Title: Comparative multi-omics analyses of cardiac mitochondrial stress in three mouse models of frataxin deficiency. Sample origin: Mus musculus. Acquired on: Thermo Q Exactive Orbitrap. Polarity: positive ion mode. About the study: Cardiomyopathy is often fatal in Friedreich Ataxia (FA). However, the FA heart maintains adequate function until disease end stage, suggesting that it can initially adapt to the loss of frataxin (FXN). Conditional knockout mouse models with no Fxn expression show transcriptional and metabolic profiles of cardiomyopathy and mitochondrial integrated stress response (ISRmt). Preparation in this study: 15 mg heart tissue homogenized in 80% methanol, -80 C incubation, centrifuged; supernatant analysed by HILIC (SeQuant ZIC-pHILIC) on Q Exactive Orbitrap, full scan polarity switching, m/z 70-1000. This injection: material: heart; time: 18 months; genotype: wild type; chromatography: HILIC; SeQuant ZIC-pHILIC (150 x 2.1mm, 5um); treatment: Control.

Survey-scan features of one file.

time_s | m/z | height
552 | 170.092 | 1.3e7
552 | 81.045 | 1.1e6
555 | 118.086 | 2.4e6
557 | 175.108 | 5.5e5
559 | 118.086 | 2.6e6
564 | 83.060 | 1.5e6
564 | 176.128 | 9.9e5
571 | 171.113 | 7.4e5
572 | 104.070 | 9.9e5
572 | 171.149 | 8.5e5
576 | 132.077 | 2.0e7
576 | 114.066 | 1.1e6
580 | 83.060 | 2.5e6
581 | 262.128 | 5.5e6
582 | 133.074 | 1.5e6
585 | 786.163 | 1.7e6
586 | 176.040 | 4.8e5
587 | 136.048 | 7.2e5
589 | 280.091 | 1.1e6
589 | 241.129 | 7.4e5
592 | 114.066 | 3.5e6
592 | 132.067 | 1.0e6
593 | 258.110 | 3.5e7
595 | 389.179 | 3.7e6
595 | 132.083 | 2.6e6
597 | 264.143 | 1.8e6
597 | 81.045 | 1.3e6
597 | 656.353 | 1.1e6
597 | 87.079 | 5.8e5
598 | 132.077 | 9.2e8
598 | 133.080 | 3.8e7
598 | 133.074 | 9.2e6
598 | 83.060 | 3.6e6
598 | 115.050 | 6.6e5
599 | 263.146 | 1.1e8
599 | 525.285 | 9.9e6
599 | 154.058 | 3.7e6
599 | 156.077 | 2.1e6
599 | 394.215 | 1.1e6
599 | 918.492 | 5.8e5
599 | 72.055 | 5.2e5
601 | 132.072 | 5.9e6
601 | 136.048 | 1.3e6
601 | 787.423 | 1.0e6
601 | 416.197 | 6.6e5
602 | 90.055 | 1.8e7
603 | 123.055 | 1.4e6
604 | 114.066 | 7.9e6
605 | 120.065 | 5.8e6
605 | 285.128 | 1.2e6
607 | 162.112 | 2.7e6
607 | 204.123 | 1.4e6
607 | 186.106 | 1.2e6
607 | 229.154 | 8.2e5
607 | 160.133 | 6.5e5
608 | 90.055 | 2.8e7
608 | 230.095 | 4.4e6
608 | 361.164 | 1.6e6
608 | 343.164 | 1.6e6
608 | 245.106 | 1.2e6
608 | 131.082 | 5.7e5
608 | 95.060 | 5.6e5
610 | 178.058 | 8.2e5
611 | 156.077 | 3.3e7
611 | 110.071 | 8.4e5
613 | 262.128 | 6.8e7
613 | 215.069 | 4.7e5
614 | 523.048 | 5.1e5
614 | 398.032 | 4.7e5
616 | 773.076 | 4.9e5
618 | 133.074 | 1.4e6
618 | 146.092 | 1.0e6
618 | 130.159 | 8.0e5
618 | 108.011 | 5.7e5
619 | 247.057 | 2.1e6
620 | 110.027 | 2.6e6
621 | 258.110 | 1.1e6
621 | 204.123 | 8.7e5
622 | 90.055 | 2.1e6
622 | 84.044 | 6.2e5
623 | 248.112 | 2.9e7
623 | 126.016 | 2.7e6
623 | 118.086 | 1.3e6
626 | 126.027 | 5.1e6
626 | 148.004 | 1.4e6
626 | 126.029 | 1.1e6
627 | 251.036 | 6.2e7
627 | 167.048 | 4.7e7
627 | 143.048 | 2.1e7
627 | 501.065 | 1.6e7
627 | 376.050 | 1.5e7
627 | 626.080 | 1.0e7
627 | 127.021 | 4.7e6
627 | 518.092 | 3.8e6
627 | 108.011 | 2.7e6
627 | 751.094 | 1.8e6
627 | 393.077 | 1.8e6
627 | 876.109 | 1.3e6
627 | 81.045 | 1.2e6
627 | 643.106 | 6.6e5
627 | 893.136 | 5.5e5
628 | 126.022 | 6.3e8
628 | 127.025 | 1.4e7
628 | 83.060 | 3.6e6
628 | 127.019 | 2.3e6
628 | 147.068 | 8.4e5
628 | 130.044 | 6.9e5
628 | 252.034 | 5.3e5
629 | 114.091 | 9.2e5
629 | 147.066 | 6.2e5
630 | 522.120 | 5.6e6
630 | 647.134 | 2.2e6
630 | 171.149 | 1.3e6
630 | 126.013 | 7.8e5
630 | 397.105 | 7.8e5
630 | 897.163 | 7.6e5
632 | 84.044 | 4.5e6
632 | 272.090 | 1.4e6
632 | 772.148 | 1.1e6
633 | 147.076 | 4.7e8
633 | 130.050 | 1.5e8
633 | 148.079 | 2.7e7
633 | 171.076 | 1.2e7
633 | 148.073 | 3.4e6
633 | 101.071 | 2.6e6
633 | 102.055 | 5.6e5
635 | 123.055 | 1.4e6
635 | 131.047 | 4.9e5
636 | 293.145 | 2.6e6
636 | 169.058 | 2.1e6
636 | 358.164 | 5.0e5
638 | 384.089 | 4.8e6
639 | 104.070 | 3.8e6
639 | 133.060 | 7.6e5
639 | 124.087 | 5.3e5
640 | 406.071 | 5.3e5
641 | 118.086 | 2.4e6
641 | 171.113 | 1.2e6
641 | 81.045 | 9.9e5
641 | 90.055 | 8.7e5
642 | 136.062 | 6.7e5
644 | 574.094 | 5.3e5
645 | 168.044 | 1.4e6
646 | 309.129 | 4.2e6
646 | 291.118 | 5.0e5
649 | 220.118 | 7.3e5
649 | 170.057 | 6.0e5
650 | 212.095 | 4.6e7
650 | 133.061 | 1.5e7
650 | 171.076 | 1.7e6
650 | 81.045 | 9.1e5
650 | 194.084 | 7.9e5
650 | 87.055 | 6.5e5
650 | 84.044 | 5.1e5
650 | 116.034 | 5.1e5
651 | 118.061 | 8.6e6
651 | 76.039 | 1.8e6
651 | 106.050 | 1.1e6
652 | 227.113 | 4.0e6
653 | 664.115 | 4.9e7
653 | 332.561 | 2.0e7
653 | 73.789 | 2.2e6
653 | 542.068 | 1.1e6
653 | 73.788 | 8.3e5
653 | 233.113 | 6.6e5
653 | 371.550 | 6.1e5
653 | 73.901 | 4.9e5
655 | 216.063 | 1.4e7
655 | 123.055 | 6.7e6
655 | 200.068 | 1.0e6
655 | 247.093 | 6.3e5
655 | 198.052 | 6.1e5
655 | 231.097 | 5.4e5
656 | 198.089 | 9.7e5
656 | 686.098 | 8.0e5
656 | 150.076 | 7.6e5
657 | 106.050 | 9.6e6
658 | 113.071 | 1.1e6
659 | 176.103 | 5.5e7
659 | 159.076 | 1.7e7
659 | 118.086 | 2.1e6
661 | 399.144 | 6.4e6
661 | 81.045 | 1.0e6
661 | 116.070 | 5.0e5
662 | 261.144 | 9.8e6
663 | 198.085 | 2.7e6
663 | 351.198 | 8.2e5
663 | 177.100 | 6.1e5
663 | 200.103 | 5.4e5
667 | 370.052 | 9.9e5
667 | 162.112 | 6.7e5
668 | 260.135 | 1.2e6
668 | 666.131 | 4.8e5
670 | 348.070 | 5.0e7
670 | 559.157 | 1.8e6
672 | 695.132 | 1.9e6
672 | 288.074 | 1.4e6
672 | 270.064 | 1.1e6
673 | 184.073 | 1.3e8
673 | 531.136 | 5.3e6
